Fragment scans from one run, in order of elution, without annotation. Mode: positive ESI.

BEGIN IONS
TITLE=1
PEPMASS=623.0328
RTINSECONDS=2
125.985 4
204.972 3
245.935 4
269.934 4
274.928 3
287.949 6
289.941 7
290.926 4
291.941 4
309.951 4
311.944 4
329.958 6
331.953 13
333.949 4
351.956 9
352.941 4
353.956 5
373.965 4
393.969 24
395.967 4
413.977 16
415.971 13
416.956 3
455.986 21
457.982 6
475.993 26
477.987 40
478.981 4
540.006 100
541.011 11
558.018 36
559.019 5
623.032 91
END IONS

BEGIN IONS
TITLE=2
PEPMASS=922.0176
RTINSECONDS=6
234.940 6
301.138 11
400.951 5
622.023 8
922.020 100
END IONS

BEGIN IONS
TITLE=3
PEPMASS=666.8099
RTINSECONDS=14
106.946 12
120.003 4
122.918 33
124.918 7
135.968 4
158.954 9
174.934 27
190.909 13
201.917 4
226.946 26
242.923 100
243.928 8
243.991 6
244.926 4
255.975 16
256.941 4
258.811 5
258.897 74
259.899 4
260.019 8
260.886 13
274.871 8
276.867 5
280.096 6
310.914 5
312.885 5
321.938 5
326.885 7
337.889 8
362.929 6
378.897 14
394.871 8
446.887 7
462.848 7
621.991 5
622.023 6
END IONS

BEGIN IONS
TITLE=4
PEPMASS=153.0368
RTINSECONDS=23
107.044 2
108.014 9
110.029 100
111.012 3
111.039 5
128.042 6
135.027 11
135.074 2
136.010 16
137.017 2
137.104 2
153.034 19
END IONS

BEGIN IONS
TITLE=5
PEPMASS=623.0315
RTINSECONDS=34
125.987 4
245.937 6
269.931 5
274.935 4
287.947 5
289.941 8
290.926 5
291.940 5
292.921 4
309.948 4
331.951 13
333.951 4
349.965 4
351.959 10
352.947 3
353.956 6
373.958 3
391.967 3
393.968 25
395.962 5
413.975 17
415.971 15
416.959 5
455.986 18
457.986 6
475.993 23
477.990 41
478.992 5
494.003 3
539.854 4
540.005 100
541.006 15
542.016 3
558.016 39
559.015 4
623.033 92
END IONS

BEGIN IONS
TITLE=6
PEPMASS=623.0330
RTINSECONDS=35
204.969 3
245.935 4
269.938 5
274.926 4
287.946 7
289.940 6
290.926 6
291.941 4
292.923 3
309.950 3
329.959 5
331.953 13
333.946 6
349.966 4
351.959 9
353.959 6
373.964 6
391.978 4
393.969 26
411.980 3
413.977 12
415.970 14
416.962 4
455.986 19
457.980 6
475.993 19
477.988 40
478.981 4
494.009 5
540.005 100
541.005 11
558.019 39
559.027 4
602.022 3
623.032 90
END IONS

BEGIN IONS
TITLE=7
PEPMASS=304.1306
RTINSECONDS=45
95.057 5
126.013 7
139.045 9
141.008 31
143.005 8
167.077 9
180.085 7
185.062 32
196.065 6
200.024 7
200.081 100
201.085 10
201.120 6
202.089 6
219.064 7
225.050 5
244.069 14
END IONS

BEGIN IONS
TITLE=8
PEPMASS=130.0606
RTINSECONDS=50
102.042 3
103.050 19
104.050 5
128.045 5
130.061 100
END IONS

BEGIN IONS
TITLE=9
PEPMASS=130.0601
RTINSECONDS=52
95.043 1
102.045 2
103.034 4
103.051 13
104.053 2
128.044 3
130.060 100
END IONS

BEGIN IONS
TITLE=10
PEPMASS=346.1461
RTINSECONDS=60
111.040 4
152.051 15
153.065 15
154.035 7
169.060 4
229.088 7
233.033 32
234.046 4
235.110 5
250.996 6
251.044 22
252.061 4
256.165 4
274.067 4
304.081 5
304.104 10
327.076 100
328.075 20
END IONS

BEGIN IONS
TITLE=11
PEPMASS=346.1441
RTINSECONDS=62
152.053 16
153.062 12
175.143 4
227.081 5
228.094 6
229.099 14
233.035 38
251.003 6
251.038 8
285.114 6
304.100 9
305.080 4
327.077 100
328.079 31
346.140 14
END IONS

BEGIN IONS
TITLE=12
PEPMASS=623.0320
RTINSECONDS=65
125.988 4
204.972 4
245.938 4
269.935 5
287.943 4
289.942 9
290.927 3
291.938 4
309.947 4
311.948 3
329.954 4
331.952 13
333.946 3
351.959 11
352.947 4
353.950 5
373.969 5
391.972 4
393.970 25
395.964 4
413.976 14
415.971 15
455.987 21
457.983 6
475.991 22
477.989 43
478.979 5
540.007 100
541.011 11
558.016 35
559.017 4
623.032 94
END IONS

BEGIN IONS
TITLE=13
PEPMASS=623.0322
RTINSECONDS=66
125.985 3
204.971 3
269.937 5
274.926 3
287.945 3
289.942 8
290.927 4
291.941 4
329.955 5
331.951 12
333.948 4
351.959 9
352.945 4
353.955 4
371.967 3
373.961 4
391.976 4
393.970 24
395.971 4
413.977 15
415.973 15
455.986 21
457.982 5
475.995 23
477.988 39
478.982 3
540.007 100
541.010 9
558.017 32
559.023 4
623.033 92
END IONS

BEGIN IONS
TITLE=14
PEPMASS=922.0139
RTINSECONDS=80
139.044 5
259.959 6
285.084 5
460.155 6
922.015 100
END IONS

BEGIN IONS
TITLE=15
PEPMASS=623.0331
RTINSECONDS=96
125.985 4
204.973 5
245.936 4
248.977 3
269.933 4
287.943 4
289.942 8
290.929 4
291.936 4
311.944 4
331.953 14
351.960 9
353.955 5
354.943 3
373.964 4
391.972 4
393.970 21
413.976 13
415.971 15
455.988 20
457.984 6
475.992 24
477.991 38
478.984 5
494.004 4
540.006 100
541.012 12
558.017 34
559.018 4
623.032 90
END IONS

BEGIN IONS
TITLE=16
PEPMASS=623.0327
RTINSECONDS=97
125.986 5
204.971 4
247.933 3
269.938 5
287.943 4
289.943 7
290.928 6
291.934 5
292.918 3
309.949 4
311.946 4
329.952 4
331.951 15
333.952 4
349.963 4
351.956 8
352.947 4
353.958 5
373.964 4
391.971 4
393.971 24
395.970 4
411.978 3
413.978 15
415.971 15
455.988 23
457.979 6
475.994 24
477.989 38
478.991 5
540.006 100
541.011 11
558.017 33
559.018 4
623.031 87
END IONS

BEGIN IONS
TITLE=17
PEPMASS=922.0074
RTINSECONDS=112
280.096 60
298.053 42
301.140 100
END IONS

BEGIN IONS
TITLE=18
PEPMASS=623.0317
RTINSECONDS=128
247.932 3
269.936 4
287.946 5
289.942 9
290.926 6
291.938 4
329.953 5
331.951 11
333.950 4
349.964 4
351.962 9
352.941 3
353.954 5
354.943 3
373.965 4
391.975 3
393.970 23
395.961 4
411.985 4
413.978 16
414.973 4
415.971 13
455.986 21
457.984 7
475.991 23
477.989 39
478.982 5
540.005 100
541.004 12
558.017 33
559.024 3
623.033 92
END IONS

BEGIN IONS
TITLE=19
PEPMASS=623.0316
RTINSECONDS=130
125.987 6
245.935 4
267.937 3
269.935 6
274.933 3
287.945 4
289.943 7
290.926 4
291.940 4
292.924 3
309.952 3
329.958 4
331.953 11
351.960 9
353.953 4
373.961 5
391.971 3
393.970 24
395.969 4
413.977 16
415.970 16
455.987 21
457.981 7
475.996 21
477.990 37
478.988 6
496.003 3
540.006 100
541.010 15
558.018 34
559.014 3
623.032 87
END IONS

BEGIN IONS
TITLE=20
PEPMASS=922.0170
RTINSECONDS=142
112.034 6
217.047 6
301.145 9
450.173 5
789.991 5
922.023 100
END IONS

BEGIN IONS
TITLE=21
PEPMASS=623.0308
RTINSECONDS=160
269.933 4
274.929 4
287.943 4
289.942 9
290.928 4
291.939 5
329.959 4
331.952 10
333.948 4
349.963 3
351.960 9
353.954 4
373.965 4
391.973 4
393.971 22
395.966 4
413.977 13
415.969 13
455.985 22
457.982 5
475.993 20
477.989 40
478.986 5
540.005 96
541.006 11
558.016 32
559.015 4
623.031 100
END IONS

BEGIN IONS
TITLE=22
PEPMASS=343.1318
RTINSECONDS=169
105.062 5
152.060 21
153.047 8
153.070 22
162.096 5
168.056 7
180.072 6
181.098 6
183.061 42
201.150 5
206.132 5
212.168 5
224.104 6
228.089 6
229.091 7
232.999 7
233.033 22
234.044 5
244.147 6
251.017 7
251.049 30
326.986 5
327.080 100
328.027 14
328.059 14
341.255 6
END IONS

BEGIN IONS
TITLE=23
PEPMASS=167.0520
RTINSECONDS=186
115.046 41
116.959 44
123.069 52
132.048 51
148.072 45
151.023 80
152.027 52
167.054 100
END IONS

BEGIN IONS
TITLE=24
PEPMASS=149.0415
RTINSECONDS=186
115.003 62
117.045 63
133.015 100
135.006 93
137.104 42
END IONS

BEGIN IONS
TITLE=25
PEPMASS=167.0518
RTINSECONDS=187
106.072 15
107.053 18
120.075 14
125.056 14
133.009 93
142.058 15
151.017 100
152.027 23
153.025 24
156.993 26
167.050 19
END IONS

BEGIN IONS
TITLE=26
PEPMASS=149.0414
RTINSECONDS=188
107.054 21
114.997 23
115.995 21
118.051 18
133.008 100
134.009 49
140.988 22
END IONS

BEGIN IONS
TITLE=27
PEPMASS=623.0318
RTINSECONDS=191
125.986 5
245.932 3
269.935 3
287.948 4
289.943 10
290.927 4
291.931 5
292.922 3
329.958 5
331.951 12
333.944 4
349.967 3
351.959 11
352.952 4
353.958 4
373.960 4
393.969 24
411.975 3
413.976 15
415.973 16
416.960 3
455.987 23
457.983 7
475.994 22
476.993 3
477.991 37
478.971 4
540.006 100
541.012 11
558.017 38
559.023 4
623.032 94
END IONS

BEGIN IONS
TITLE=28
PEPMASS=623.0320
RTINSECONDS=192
125.987 4
269.935 6
287.946 5
289.942 7
290.929 3
291.939 4
329.959 4
331.953 12
333.944 5
349.962 4
351.959 8
352.941 4
353.954 5
373.960 5
391.974 5
393.969 23
395.965 6
413.973 14
415.973 14
416.957 3
455.987 20
457.983 7
475.993 26
477.988 37
478.975 4
539.880 3
540.006 100
541.010 13
558.016 32
559.020 5
623.032 94
END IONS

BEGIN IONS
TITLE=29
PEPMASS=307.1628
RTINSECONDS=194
124.072 13
136.073 78
138.088 54
139.084 5
152.051 7
152.073 9
164.066 100
165.076 11
166.065 7
170.078 6
180.094 7
182.069 5
188.105 5
190.072 5
204.978 6
246.079 11
265.147 9
268.976 5
269.194 5
END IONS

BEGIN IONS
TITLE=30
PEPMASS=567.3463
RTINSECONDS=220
159.103 6
176.085 5
185.125 5
185.174 5
195.123 5
199.156 6
202.106 5
207.113 4
211.100 6
223.139 4
225.165 11
241.019 4
245.181 5
251.099 5
251.169 4
284.131 7
285.166 5
302.131 5
306.108 5
377.293 5
395.303 6
396.030 5
396.295 8
397.291 5
401.104 6
412.174 5
413.307 10
414.278 5
427.147 5
452.128 5
471.308 14
549.128 5
550.218 5
552.189 9
552.233 11
567.344 100
END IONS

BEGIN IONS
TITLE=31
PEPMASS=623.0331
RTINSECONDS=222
125.988 5
204.972 4
245.935 4
267.939 3
269.933 6
274.933 4
287.946 4
289.941 8
290.922 4
291.935 5
309.945 4
329.957 5
331.955 12
333.946 5
349.966 4
351.958 10
353.956 5
373.955 3
391.981 5
393.972 24
395.967 6
413.980 13
415.972 14
455.987 19
457.981 7
475.991 25
476.993 3
477.988 38
478.988 5
494.007 4
540.006 100
541.009 14
558.014 31
559.026 4
623.032 94
END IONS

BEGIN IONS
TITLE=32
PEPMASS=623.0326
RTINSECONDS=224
269.936 4
287.946 5
289.941 7
290.924 4
291.939 4
311.945 4
329.954 4
331.952 12
351.958 8
353.952 6
371.968 3
393.968 23
395.967 5
413.975 15
415.972 14
455.986 21
457.984 6
475.994 23
477.989 40
478.984 5
540.006 100
541.008 14
558.018 34
559.022 4
623.032 97
END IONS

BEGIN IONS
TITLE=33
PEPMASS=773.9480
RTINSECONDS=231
126.018 4
159.113 1
161.127 2
185.129 1
199.145 3
208.062 2
213.160 1
319.239 2
337.250 10
338.255 2
382.202 3
460.255 1
462.265 100
463.268 29
464.267 9
465.268 2
480.277 17
481.282 5
482.275 2
498.287 5
499.288 1
512.262 1
END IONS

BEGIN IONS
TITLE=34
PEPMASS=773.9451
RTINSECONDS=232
126.016 7
159.111 2
161.133 3
175.143 2
199.144 5
201.162 1
208.067 4
213.166 1
227.177 1
229.157 2
257.229 2
316.157 1
319.239 3
337.251 11
338.258 2
382.198 4
383.214 2
396.213 1
460.254 2
462.084 1
462.267 100
463.268 32
464.264 11
465.253 2
478.257 2
480.182 1
480.277 18
481.279 8
482.283 1
494.246 2
496.269 2
498.287 9
499.289 2
512.262 8
513.268 2
516.289 2
END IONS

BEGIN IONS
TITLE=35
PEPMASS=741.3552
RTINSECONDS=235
113.063 3
126.017 6
152.085 4
172.113 4
212.144 4
213.210 3
337.249 3
347.181 4
359.109 3
371.254 3
462.262 5
470.722 4
478.273 9
479.261 6
480.271 8
481.305 5
513.272 7
554.336 12
555.345 7
558.008 4
572.204 4
572.350 100
573.247 5
573.353 40
574.277 6
574.346 24
599.337 5
605.234 4
616.310 27
616.347 41
617.352 14
618.384 4
723.334 4
741.360 28
END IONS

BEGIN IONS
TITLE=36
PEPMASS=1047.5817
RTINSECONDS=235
126.018 4
253.194 1
307.238 4
308.244 1
325.250 1
335.230 2
336.232 1
337.249 3
350.142 2
368.147 2
460.252 9
461.256 3
462.264 18
463.270 5
464.271 2
478.108 1
478.261 100
479.263 28
480.161 1
480.272 27
481.280 7
482.274 3
496.273 48
497.274 13
498.272 7
499.284 2
512.257 1
514.280 17
515.287 5
516.291 4
517.304 1
520.267 1
532.292 8
533.303 3
538.282 1
554.271 2
END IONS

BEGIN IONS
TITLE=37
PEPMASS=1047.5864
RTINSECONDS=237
126.017 7
208.064 4
335.227 5
337.257 4
379.297 7
397.309 17
398.302 4
415.321 13
416.323 4
433.317 5
460.253 10
461.253 5
462.267 38
463.268 12
464.279 55
465.284 21
466.279 6
477.268 4
478.262 100
479.265 27
480.275 54
481.277 12
482.288 17
483.297 4
494.253 4
496.269 42
497.277 13
498.286 19
499.284 7
500.293 5
514.282 24
515.290 7
516.297 5
532.292 11
536.273 6
538.286 8
END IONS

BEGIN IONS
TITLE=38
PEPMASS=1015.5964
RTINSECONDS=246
126.016 2
175.145 1
201.161 2
208.061 1
215.178 1
337.248 2
339.264 2
340.271 1
461.267 1
462.268 10
463.274 3
464.281 100
465.285 30
466.283 8
467.286 2
478.261 1
480.277 50
481.280 15
482.289 18
483.292 4
484.291 1
498.286 6
499.289 2
500.299 3
501.307 1
516.299 2
522.287 2
END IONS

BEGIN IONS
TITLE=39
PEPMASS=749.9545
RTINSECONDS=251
175.145 1
201.163 2
208.062 2
215.177 1
339.267 4
354.169 1
464.281 100
465.284 30
466.282 10
467.282 2
482.292 12
483.297 4
484.293 1
500.299 2
END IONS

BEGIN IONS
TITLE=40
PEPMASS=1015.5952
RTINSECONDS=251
201.159 2
208.063 1
337.244 2
339.271 3
462.260 5
463.270 2
464.281 100
465.284 33
466.282 10
467.284 2
480.277 42
481.282 11
482.288 14
483.298 5
484.290 2
486.262 2
487.270 1
498.286 4
499.291 1
500.302 3
504.274 4
516.290 2
522.287 9
523.287 3
524.294 2
965.519 2
END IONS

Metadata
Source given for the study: animalia
MS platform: maXis
Preparation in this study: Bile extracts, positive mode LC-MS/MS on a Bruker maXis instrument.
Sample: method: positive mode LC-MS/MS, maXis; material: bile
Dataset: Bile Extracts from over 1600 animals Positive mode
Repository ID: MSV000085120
